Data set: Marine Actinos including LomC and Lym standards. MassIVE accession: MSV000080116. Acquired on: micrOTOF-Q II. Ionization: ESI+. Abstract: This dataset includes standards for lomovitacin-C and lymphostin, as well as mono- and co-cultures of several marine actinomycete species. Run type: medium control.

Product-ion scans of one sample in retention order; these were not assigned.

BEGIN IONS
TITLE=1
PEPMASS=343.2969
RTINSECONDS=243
341.2371 87
319.1540 105
295.0474 82
255.0928 50
254.0632 70
242.2370 70
241.2350 336
240.2347 999
225.1106 53
203.0985 45
183.1750 118
123.0893 45
109.0977 75
91.0516 88
END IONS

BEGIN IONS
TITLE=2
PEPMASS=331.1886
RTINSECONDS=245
331.1906 91
329.1874 46
305.0865 56
283.1454 148
244.2701 77
239.1326 54
223.1374 48
209.1121 192
208.1068 68
207.1010 289
179.1089 66
178.0923 127
177.0898 999
163.0715 299
END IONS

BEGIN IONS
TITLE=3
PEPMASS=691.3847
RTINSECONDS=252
329.2039 59
284.1549 95
283.1546 425
253.1430 195
240.1246 54
239.1231 316
223.1259 60
209.1224 65
208.1000 97
207.1003 669
178.0943 120
177.0893 999
164.0708 60
163.0754 493
END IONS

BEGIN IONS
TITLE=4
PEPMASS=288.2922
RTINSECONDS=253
288.2923 999
258.0893 16
245.2779 26
244.2673 70
243.0893 20
240.1394 37
229.0578 16
199.1074 38
189.0904 25
129.0666 19
120.1000 116
117.0701 16
102.0910 85
95.0669 31
END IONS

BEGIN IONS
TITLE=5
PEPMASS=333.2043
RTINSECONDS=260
333.2014 160
287.1270 49
240.1260 76
239.1237 457
210.1139 111
209.1152 328
207.1009 292
193.0825 77
178.0950 205
177.0877 999
165.0904 55
164.0739 125
163.0725 796
98.9818 56
END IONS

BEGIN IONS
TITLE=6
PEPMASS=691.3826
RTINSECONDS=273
380.2465 78
379.2466 78
336.1509 65
285.1686 68
284.1535 97
283.1523 353
253.1434 202
239.1254 66
208.1020 71
207.0996 420
197.1249 91
178.1035 66
177.0895 999
163.0774 97
END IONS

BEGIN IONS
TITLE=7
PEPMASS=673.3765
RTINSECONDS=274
283.1536 191
253.1435 65
208.1051 44
207.1008 413
178.0910 114
177.0899 999
END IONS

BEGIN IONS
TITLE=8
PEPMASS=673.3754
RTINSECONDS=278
478.2520 82
477.1765 70
418.0254 82
393.8727 76
375.2061 88
359.2195 150
348.1446 76
331.2010 80
329.1710 68
307.1824 67
283.1512 234
207.1029 400
178.0916 135
177.0890 999
END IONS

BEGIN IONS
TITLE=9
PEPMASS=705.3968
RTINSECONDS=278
437.1849 68
337.2370 44
329.2030 92
284.1544 74
283.1508 278
253.1423 125
208.0989 87
207.1003 743
178.0903 130
177.0883 999
END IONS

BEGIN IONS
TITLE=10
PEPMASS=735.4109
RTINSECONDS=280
284.1530 45
283.1516 380
253.1438 95
208.1017 77
207.1001 531
178.0910 102
177.0898 999
END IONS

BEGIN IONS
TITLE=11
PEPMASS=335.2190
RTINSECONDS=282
335.2176 999
333.2226 40
332.2231 50
294.2466 92
248.0890 43
247.0903 131
229.0783 92
223.1270 41
194.1292 41
178.0818 54
177.0848 51
176.1375 73
143.0810 37
120.0792 41
END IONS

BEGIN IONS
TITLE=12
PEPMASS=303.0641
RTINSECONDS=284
303.0677 210
300.0604 60
273.1526 53
257.1792 42
256.1743 69
216.0557 74
187.1241 42
148.0221 69
138.0517 81
118.0485 85
117.0618 80
116.0509 999
89.0250 44
88.0201 117
END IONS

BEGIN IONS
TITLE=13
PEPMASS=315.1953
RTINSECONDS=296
300.0623 60
299.0555 171
283.0372 92
281.0467 52
272.2969 55
267.0074 86
228.0392 59
227.0382 174
226.0435 142
225.0426 999
223.0702 164
207.0344 167
117.0603 48
95.0837 45
END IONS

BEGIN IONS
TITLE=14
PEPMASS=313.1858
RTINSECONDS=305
298.0473 565
293.2055 494
225.0454 616
177.0818 596
171.0087 484
118.0854 434
109.1109 282
107.0436 898
105.0710 545
100.0758 596
93.0667 272
91.0519 999
END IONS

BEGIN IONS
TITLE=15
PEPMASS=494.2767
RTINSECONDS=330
492.3194 143
460.1461 101
446.2033 97
441.1649 118
437.1858 219
419.1733 342
403.1461 110
401.1646 253
384.1644 135
365.1908 95
283.1535 525
253.1440 196
207.1007 569
177.0901 999
END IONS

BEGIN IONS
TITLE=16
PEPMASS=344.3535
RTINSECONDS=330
344.3549 999
314.3065 43
301.3638 50
300.3277 89
298.3039 50
208.1786 51
185.0229 53
177.0994 103
121.1065 63
120.1024 144
106.0354 50
102.0890 60
END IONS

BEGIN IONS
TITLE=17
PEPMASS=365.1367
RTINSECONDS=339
365.1368 999
363.2596 34
362.2449 110
351.1755 54
271.1431 25
249.0970 26
243.0984 52
END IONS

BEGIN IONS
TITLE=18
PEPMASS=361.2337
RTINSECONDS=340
361.2306 999
359.2221 27
320.1469 26
255.1650 27
207.1689 38
177.0932 37
173.0655 43
163.0765 57
105.0330 151
100.9792 55
END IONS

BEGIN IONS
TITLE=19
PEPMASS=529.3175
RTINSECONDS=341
529.3173 999
527.8171 14
527.3182 27
526.9774 39
526.8117 69
526.3040 70
525.2805 15
504.2930 21
451.2299 23
317.2111 38
291.2267 18
283.1553 23
207.1063 19
177.0937 20
END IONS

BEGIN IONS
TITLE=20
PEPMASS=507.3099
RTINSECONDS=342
507.3064 999
505.8084 7
505.3193 27
504.7959 36
504.3264 65
503.3520 23
495.2459 8
481.2549 7
451.2281 8
440.1483 8
407.2000 8
369.1939 18
295.2320 7
133.0856 9
END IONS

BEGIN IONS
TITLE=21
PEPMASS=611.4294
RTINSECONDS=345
609.7028 66
609.3808 85
575.9837 56
369.1925 94
351.1829 67
336.1291 126
335.1269 801
331.2275 84
319.2090 81
318.2160 131
317.2105 999
302.1605 56
301.1489 412
176.0892 54
END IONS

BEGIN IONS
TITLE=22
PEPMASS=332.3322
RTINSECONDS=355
332.3313 999
312.3263 98
277.0253 40
273.1744 32
249.1167 44
241.2742 133
240.2725 776
156.0752 49
116.0417 46
100.0206 46
91.0506 420
END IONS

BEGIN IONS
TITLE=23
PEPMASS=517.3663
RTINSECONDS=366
517.3698 999
515.2608 76
451.2318 15
408.2368 11
407.2005 15
404.2902 10
347.1473 10
331.2166 11
290.0865 13
283.1521 18
207.1033 16
180.1119 13
177.0855 25
162.9462 12
END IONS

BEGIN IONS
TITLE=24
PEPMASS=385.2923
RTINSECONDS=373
385.2932 284
370.1368 174
369.1261 999
324.3207 62
293.1485 106
279.0819 66
262.0637 53
261.0720 110
251.0667 55
243.0562 66
183.0755 57
178.0907 65
166.0704 133
91.0511 82
END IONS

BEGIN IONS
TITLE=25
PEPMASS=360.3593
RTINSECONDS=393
360.3611 999
358.3452 53
357.2904 50
317.1709 43
313.1950 48
304.1876 36
269.3003 85
268.2984 503
245.2246 56
177.1000 38
124.0505 79
92.0554 67
91.0524 364
END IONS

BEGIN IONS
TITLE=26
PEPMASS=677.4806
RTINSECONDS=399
677.4828 999
675.6390 12
645.4397 11
537.4901 16
535.4460 14
395.3084 15
393.2949 11
328.1460 18
244.1381 20
239.1413 10
236.1087 22
177.0823 11
END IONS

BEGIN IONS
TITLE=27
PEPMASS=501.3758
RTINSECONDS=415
501.3750 999
499.3517 73
498.3579 86
465.3643 48
375.2349 32
352.2071 54
343.2622 32
341.2507 31
337.2432 34
295.2285 39
283.2532 44
252.1347 33
211.0878 31
END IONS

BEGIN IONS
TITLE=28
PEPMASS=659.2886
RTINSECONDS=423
659.2874 999
656.9327 65
630.3807 74
477.0310 72
476.0328 141
475.0357 121
474.0454 72
399.3056 72
364.0178 70
358.2455 70
239.1121 96
209.1010 82
207.1085 104
177.0864 152
END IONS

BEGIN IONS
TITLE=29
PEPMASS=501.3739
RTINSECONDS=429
394.3024 80
393.2983 272
363.2870 169
283.1514 54
239.1256 122
209.1156 121
207.1013 119
179.1055 84
177.0889 407
164.0719 102
163.0733 999
END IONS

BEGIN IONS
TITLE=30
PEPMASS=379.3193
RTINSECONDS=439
344.2561 325
331.2174 373
279.0811 198
261.1917 198
213.2321 999
186.2185 293
184.0159 317
147.1136 262
END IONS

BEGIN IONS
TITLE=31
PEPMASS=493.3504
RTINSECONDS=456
493.3483 999
491.3956 28
490.3914 29
453.2584 19
451.2461 22
299.2514 25
195.0972 26
161.1009 19
121.0243 27
END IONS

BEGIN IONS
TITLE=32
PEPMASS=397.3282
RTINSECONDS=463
397.3294 999
394.3028 69
109.0971 86
END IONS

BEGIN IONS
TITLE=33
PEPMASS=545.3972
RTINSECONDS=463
543.4173 50
330.1987 44
329.1942 193
283.1490 135
253.1424 226
223.1331 44
207.1002 377
178.0903 105
177.0897 999
END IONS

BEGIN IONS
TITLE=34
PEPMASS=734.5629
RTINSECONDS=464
732.7940 44
595.5483 66
594.5488 396
593.5466 999
592.5342 61
591.5336 115
356.3348 42
355.3157 87
324.3300 69
313.2722 84
283.2784 49
282.2756 108
109.0995 51
95.0844 118
END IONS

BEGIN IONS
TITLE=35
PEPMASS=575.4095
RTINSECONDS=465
575.4053 329
447.3069 60
437.3254 93
425.3413 90
329.1929 246
321.1378 95
283.1489 244
254.1518 75
253.1362 675
207.0997 486
193.1173 92
178.0892 133
177.0869 999
113.0604 92
END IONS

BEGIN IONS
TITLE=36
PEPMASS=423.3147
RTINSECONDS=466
421.1666 399
420.3157 399
359.2353 439
289.2521 333
207.1205 346
177.0905 999
137.0746 386
END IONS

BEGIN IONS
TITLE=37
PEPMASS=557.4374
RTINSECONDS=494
557.4359 999
555.4178 182
554.3651 41
441.2873 71
177.0993 43
163.0825 97
END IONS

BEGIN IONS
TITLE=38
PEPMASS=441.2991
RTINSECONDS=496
441.2983 999
439.3451 71
438.3553 18
316.1721 54
315.1562 226
133.1015 20
109.0945 26
95.0794 48
END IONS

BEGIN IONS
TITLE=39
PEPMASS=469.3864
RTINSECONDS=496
469.3876 999
467.3695 122
467.2722 38
466.5295 104
466.3742 86
425.3463 74
END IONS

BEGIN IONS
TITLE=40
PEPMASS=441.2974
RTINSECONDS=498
441.2976 999
439.3466 44
439.2041 25
438.4055 36
438.3303 21
423.4099 24
413.2041 31
394.3634 39
316.1558 31
315.1588 160
212.2345 20
END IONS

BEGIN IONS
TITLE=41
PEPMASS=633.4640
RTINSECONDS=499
633.4659 999
631.5718 8
507.3375 11
471.0130 6
357.2440 7
243.1287 15
200.0995 18
199.0990 8
172.0737 8
171.0621 24
155.0692 35
142.0581 23
127.0382 14
111.0359 10
END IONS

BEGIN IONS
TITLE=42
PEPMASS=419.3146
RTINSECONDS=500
417.2459 65
307.1975 49
207.0959 109
177.0855 69
167.0324 74
150.0313 172
149.0215 999
END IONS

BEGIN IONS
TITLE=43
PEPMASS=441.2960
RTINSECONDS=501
441.2978 999
439.3336 109
438.4792 45
438.3584 24
394.3589 73
364.3161 37
315.1634 137
311.2570 37
189.0259 29
184.2158 27
END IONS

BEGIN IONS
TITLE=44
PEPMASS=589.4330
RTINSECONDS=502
589.4359 999
587.5423 118
586.4315 22
570.6222 20
565.8515 18
530.0785 16
463.2845 16
325.1878 17
253.1439 38
223.1428 23
207.1044 35
177.0875 93
127.0328 29
107.0890 18
END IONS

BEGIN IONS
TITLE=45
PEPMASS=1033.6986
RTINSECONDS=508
1033.6981 999
1031.6812 85
1030.6594 54
1030.2065 42
1016.7150 44
711.4711 54
710.4670 209
709.4700 344
397.2748 51
348.2233 85
347.2191 287
308.2544 43
289.2196 92
261.2368 48
END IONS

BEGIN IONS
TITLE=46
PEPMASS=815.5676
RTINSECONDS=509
815.5601 999
813.5925 77
812.5351 125
810.8791 38
761.8763 52
506.3635 46
448.3126 50
447.3692 42
439.3387 39
431.9820 38
415.2771 36
397.4042 78
331.2183 46
235.1571 37
END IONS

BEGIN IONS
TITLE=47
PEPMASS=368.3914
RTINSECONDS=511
366.3644 221
366.2217 336
365.2014 999
348.1918 353
264.1317 363
263.1305 796
200.2005 628
END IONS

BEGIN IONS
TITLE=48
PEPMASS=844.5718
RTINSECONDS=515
844.5746 999
842.9019 45
842.5729 94
842.2430 58
841.9131 107
841.5654 112
563.3611 10
505.3402 13
447.2952 17
397.4154 71
389.2558 20
380.7370 12
273.1851 15
186.1219 13
END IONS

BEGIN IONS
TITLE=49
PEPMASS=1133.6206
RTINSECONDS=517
1133.6229 999
1131.7303 73
1130.7191 59
1129.7197 57
1078.2865 39
1039.1133 40
861.9449 36
713.3881 49
542.3342 64
443.2368 42
371.2082 39
343.2345 72
321.1453 40
172.1340 40
END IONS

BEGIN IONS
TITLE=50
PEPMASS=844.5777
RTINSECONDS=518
844.5769 999
842.9149 31
842.5814 79
842.2372 109
841.9149 86
841.5782 106
840.5638 28
563.3723 14
447.3040 17
429.2803 14
398.4262 31
397.4074 48
273.1872 39
243.1723 14
END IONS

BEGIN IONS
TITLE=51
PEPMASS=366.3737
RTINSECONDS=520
363.2978 312
348.1972 208
347.1874 999
263.1299 360
241.1717 240
163.0605 296
END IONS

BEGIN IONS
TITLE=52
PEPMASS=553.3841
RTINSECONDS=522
553.3851 333
551.6234 230
550.6249 356
315.1772 55
314.1809 155
313.1791 999
263.2033 48
END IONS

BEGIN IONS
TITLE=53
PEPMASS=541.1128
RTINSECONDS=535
541.1141 999
361.0254 14
346.9831 19
328.9549 12
301.0592 62
300.0628 19
299.0646 47
283.0424 17
282.0473 12
281.0482 15
256.2547 13
225.0478 15
169.0472 13
167.0521 25
END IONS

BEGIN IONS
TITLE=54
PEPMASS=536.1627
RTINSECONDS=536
416.0272 96
415.0309 227
360.0274 74
359.0245 126
345.9737 71
344.9743 195
301.0558 112
300.0597 240
299.0596 999
282.2852 67
282.0635 61
281.0516 317
239.0944 132
167.0525 145
END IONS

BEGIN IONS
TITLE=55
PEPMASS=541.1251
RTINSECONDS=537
541.1221 999
539.2552 72
538.6030 72
346.9734 112
312.3227 81
311.3106 74
301.0605 84
300.0673 93
299.0467 89
284.0631 72
283.2623 74
283.0655 81
256.2591 115
227.0462 84
END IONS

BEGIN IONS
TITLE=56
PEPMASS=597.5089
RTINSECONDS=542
597.5100 999
595.4540 52
595.1687 33
594.5168 76
593.4886 29
312.3372 31
309.3338 20
125.0967 31
END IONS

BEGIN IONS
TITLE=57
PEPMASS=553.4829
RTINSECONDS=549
553.4841 999
551.6290 494
551.3359 51
550.6282 616
325.2290 29
298.3492 56
END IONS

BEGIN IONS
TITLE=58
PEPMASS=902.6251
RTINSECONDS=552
902.6227 999
900.6277 70
900.2941 41
899.9492 28
899.6194 55
898.5096 26
881.2914 20
880.9324 27
880.6015 55
796.5618 24
447.3124 20
273.1954 21
233.1750 29
206.1292 21
END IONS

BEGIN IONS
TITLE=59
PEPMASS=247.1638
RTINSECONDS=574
165.1093 40
148.0830 274
125.0869 81
124.0843 999
107.0582 103
END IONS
